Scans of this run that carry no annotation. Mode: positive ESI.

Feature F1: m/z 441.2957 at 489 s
Vs (>50%) | 191.0312 318.1679 161.1371
S (15-50%) | 247.1389 327.1907 308.1880 123.1141 366.3152 441.3004 199.0003 315.1563 325.1760 255.1176 173.0207 367.3397 396.9516 215.1215 385.3500 203.7949

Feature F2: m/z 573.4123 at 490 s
Vs (>50%) | 317.1719
S (15-50%) | 318.1749 573.4119
M (4-15%) | 319.1856 571.4543 571.3986
W (<4%) | 320.1877 291.1890 261.1556 317.1113 291.1519 307.1894

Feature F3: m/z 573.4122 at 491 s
Vs (>50%) | 317.1720
S (15-50%) | 318.1752 573.4099
M (4-15%) | 319.1840
W (<4%) | 571.4503 315.1588 571.3947

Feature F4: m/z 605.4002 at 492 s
Vs (>50%) | 605.4024
S (15-50%) | 603.4331 493.2782 225.0746 602.4515 545.3777 346.2029 347.2088
M (4-15%) | 265.9641 433.2611 471.3384 179.0671 447.3423 261.1556 381.1459 470.3335 596.6055 403.3235 225.1490 365.1294 319.1865 307.1917

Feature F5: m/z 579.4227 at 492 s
Vs (>50%) | 577.4073 579.4170 576.4252
S (15-50%) | 307.1905 443.3155 320.1885 575.4208 275.1732 575.3635 243.0914 267.1346 407.3631 105.0714 233.1619 315.1632 444.3318 444.3779 234.1224 333.1850 148.0845 173.0153 375.2016

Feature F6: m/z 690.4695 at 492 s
Vs (>50%) | 690.4730 688.4784 687.4982
S (15-50%) | 361.2377 379.2453 431.2741 686.5077 419.2393 251.0882 308.1533 403.2293 517.3745
M (4-15%) | 629.4650 688.3937 377.2382 269.1038 362.9240 303.2055 405.2212 625.4824 686.9674 206.8520

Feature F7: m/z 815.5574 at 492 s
Vs (>50%) | 813.5035 813.5520 365.1370
S (15-50%) | 611.9298 813.5939 603.4457 812.5673 471.3420 473.3434 753.5626 811.6016 801.3577 811.5336 272.1927 498.8055 793.5184 814.0239 500.3526 76.9102 148.9836 362.9301 752.5203

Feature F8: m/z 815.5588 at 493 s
Vs (>50%) | 815.5663
S (15-50%) | 813.5784
M (4-15%) | 365.1321 511.2994 519.3635 136.1234 473.3625 812.5533 233.0955 763.4712 813.5301 233.1623 155.9693
W (<4%) | 589.0004 411.3631 568.4832 786.5611 527.2560 787.1635 390.2334 471.3643 788.0006

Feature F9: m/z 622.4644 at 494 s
Vs (>50%) | 622.4622 619.4534
S (15-50%) | 620.4523 335.1828
M (4-15%) | 317.1766 349.2214 127.0388 505.3292 251.1408 123.0899 292.1961 285.2526 429.2550 446.8383 261.1302 282.0341 392.4283 159.1090 479.3413 111.0450 291.1806 294.1505

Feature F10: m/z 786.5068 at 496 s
Vs (>50%) | 726.4929 783.5485 254.1547 784.5942 529.3126 503.3042 362.9205 531.2883 674.3887 417.2837 274.1420
S (15-50%) | 782.5941 364.1740 485.2865 667.4885 615.3667 784.5549 503.2497 533.3538 783.8636 615.4121 616.4150

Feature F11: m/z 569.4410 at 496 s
Vs (>50%) | 317.1715 569.4370
S (15-50%) | 315.1579
M (4-15%) | 567.4297 287.2072 249.1468 226.9521 328.2887 236.2177 234.2962 290.1771 240.1305 309.2152 247.1014 279.1494 310.3247 152.9319 167.0672 292.8253 76.0131 267.2132 313.2812

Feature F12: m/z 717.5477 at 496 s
Vs (>50%) | 717.5429 715.5294
S (15-50%) | 714.5219
M (4-15%) | 561.4147 207.0969 713.5571 459.2396 463.2924 401.2354 319.1831 131.0898 429.3217 597.4370 265.2661 445.2843 676.5099 152.9073 715.0327 477.3590 666.9598 436.2583 99.0791

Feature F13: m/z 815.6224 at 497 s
Vs (>50%) | 365.1378 158.9636 433.1945 813.5864 679.4514 473.3508 226.9521 812.5699 354.2187 533.2636 813.0764 656.3513 806.9583 543.3624 813.5685 402.3702 279.1960 545.3967 559.3119 492.3607 291.1535 615.4183

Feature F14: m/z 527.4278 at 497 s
Vs (>50%) | 527.4265
S (15-50%) | 457.3339
M (4-15%) | 459.3205 243.1335 275.8601 319.2259 158.9630 178.7859 191.0611 524.8704 525.3334 273.1446 404.9791 458.3246 520.3563 484.3453 184.8896 493.1861 159.1166 161.0463 283.1540 434.9635

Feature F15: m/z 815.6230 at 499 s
Vs (>50%) | 813.5739 365.1311 487.2770 813.6590 650.9311 517.3753 659.4484 423.3096 473.3474
S (15-50%) | 140.0912 561.4250 503.2868 731.9503 795.4930 513.3553 575.4175 721.7893 548.4081 347.1987 749.5450 246.1082 251.0807

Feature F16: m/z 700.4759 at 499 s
Vs (>50%) | 700.4741 417.2280 419.2375 262.2550
S (15-50%) | 640.4589 698.4907 361.2338 226.9509 528.3335 698.5252 267.1208 418.2244 697.5187 246.1444 373.2268 642.4698 256.1355 698.4391 262.2889 280.2600 359.2323 420.2424

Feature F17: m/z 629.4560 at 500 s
Vs (>50%) | 173.1524 627.4619 345.2027 347.2197 429.2826
S (15-50%) | 346.2084 231.1946 626.4415 626.4016 608.7617 319.1886 563.4213 561.4127 255.1563 427.3019 369.2544 214.1553 387.2729 375.2137 117.0931 185.1325 428.3118

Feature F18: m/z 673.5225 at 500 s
Vs (>50%) | 640.4456 640.9477 673.5208
S (15-50%) | 671.5057 641.4513
M (4-15%) | 641.9512 418.2290 403.2493 417.2227 391.2430 538.4051 203.1509 347.2233 287.1363 415.2235 670.4894 361.2190 319.1866 378.2404 226.9551 670.5306 197.0945

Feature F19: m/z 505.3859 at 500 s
Vs (>50%) | 505.3836
M (4-15%) | 163.1197 238.2483 356.1674 503.8638 391.3101 432.2635 129.9946 461.2657 447.3456 252.1059 391.1725 475.7923 270.2462 241.2132 184.8917 301.2076 152.1043 412.0446 413.2564 226.2126 163.0308

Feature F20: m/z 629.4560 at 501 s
Vs (>50%) | 173.1553 627.4680 185.1336 429.2872 487.3284 115.1136 117.0907 174.1577 231.1978
S (15-50%) | 371.2372 311.2290 485.3447 345.2053 347.2165 626.4268 625.9224 428.3021 563.4276 359.1836 175.1304 626.9262 387.2651

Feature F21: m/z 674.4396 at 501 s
Vs (>50%) | 640.4453 640.9497
S (15-50%) | 641.4445 671.4989
M (4-15%) | 641.9520 672.5043 391.2490 537.3977 417.2215 639.4278 642.4510 265.9596 379.2485 415.2121 419.2355 639.9456
W (<4%) | 497.3734 573.3996 473.3591 365.1280 319.1860 640.5518

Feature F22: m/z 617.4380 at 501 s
Vs (>50%) | 617.4394
S (15-50%) | 333.1681 615.4567 243.1365 331.1515
M (4-15%) | 363.2196 345.2090 259.1646 614.4566 317.1743 361.1886 170.9400 150.1343 334.1651 502.3012 224.1422 105.0718 161.0970 106.0893 222.9559 301.1807 419.3554

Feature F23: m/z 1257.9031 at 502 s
Vs (>50%) | 1257.8978
M (4-15%) | 362.9260 415.2769 394.1917 226.9686 604.3845 485.7431 431.9337 495.2558 430.8970 458.9377 366.1332 401.9322 418.2607 605.9156 789.5765 367.3670 799.4078 889.7369 304.9783 637.3868 694.9551

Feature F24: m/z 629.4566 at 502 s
Vs (>50%) | 627.4742 173.1553
S (15-50%) | 115.1118 626.4376 174.1565 345.2038 371.2399 347.2172 429.2774 625.9234 427.3028 375.2262 214.1559 231.1947 289.2313 311.2222 561.4214 185.1341 116.1146 233.1746 626.9183 563.4232

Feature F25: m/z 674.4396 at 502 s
Vs (>50%) | 640.4473 640.9464
S (15-50%) | 641.4467 671.5067 672.5003 641.9518
M (4-15%) | 672.4390 417.2242 265.9661 642.4512 158.9688 391.2426 642.9324
W (<4%) | 418.2221 605.4303 226.9491 317.1723 389.2274 411.3631 387.2108 347.2225 200.9549

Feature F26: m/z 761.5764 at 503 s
Vs (>50%) | 761.5740 759.5541
S (15-50%) | 759.6603 503.2958
M (4-15%) | 502.2817 476.3028 758.5403 489.3324 435.2725 449.3139 346.1997 504.2972 305.1778 357.2587 506.3808 757.5496 445.3121 485.3441 123.0481 339.1908 401.2791 505.3391

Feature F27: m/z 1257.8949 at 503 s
Vs (>50%) | 1257.8998
M (4-15%) | 226.9538 265.9613 633.2963 463.0062 178.1167 267.7433 601.3959 644.3839 688.5374 313.2183 846.5172 129.9857 412.2269 437.2272 455.2514 362.9243 375.0600 660.2806 759.1371 939.6434 1255.9962

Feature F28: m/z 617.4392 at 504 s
Vs (>50%) | 617.4370
S (15-50%) | 615.4344 333.1661
M (4-15%) | 317.1728 363.2126 614.4571 615.5120 359.2129 502.3095 423.3077 334.2803 175.0353 301.1737 335.1809 527.4016 126.0237 316.1633 362.2010 612.5109 206.9981 158.9610 443.3601

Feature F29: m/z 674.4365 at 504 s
Vs (>50%) | 640.4434 640.9479
S (15-50%) | 671.4999 672.4933 641.4508
M (4-15%) | 417.2258 419.2312 226.9530 641.9504 337.0996 345.2386 640.5604 639.4412 346.2389 401.9313 389.2298 391.2448 555.4064 671.5778 265.9624 418.2204 671.6307

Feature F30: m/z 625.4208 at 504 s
Vs (>50%) | 625.4236 623.4821
S (15-50%) | 173.1513 622.4524 345.2018
M (4-15%) | 622.4356 289.2326 343.1865 371.2324 328.2253 243.1877 344.1856 387.2583 560.7099 623.9197 307.1624 117.0883 172.0777 175.1537 342.1853 185.1359 371.2603

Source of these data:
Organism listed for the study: Homo sapiens
Mass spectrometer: maXis
Preparation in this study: Swabs of laptop surface extracted and analysed by LC-MS/MS on a Bruker maXis instrument.
Study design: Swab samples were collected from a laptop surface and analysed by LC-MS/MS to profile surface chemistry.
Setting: laptop surface
Material: laptop surface swab
Study: laptop v3
Repository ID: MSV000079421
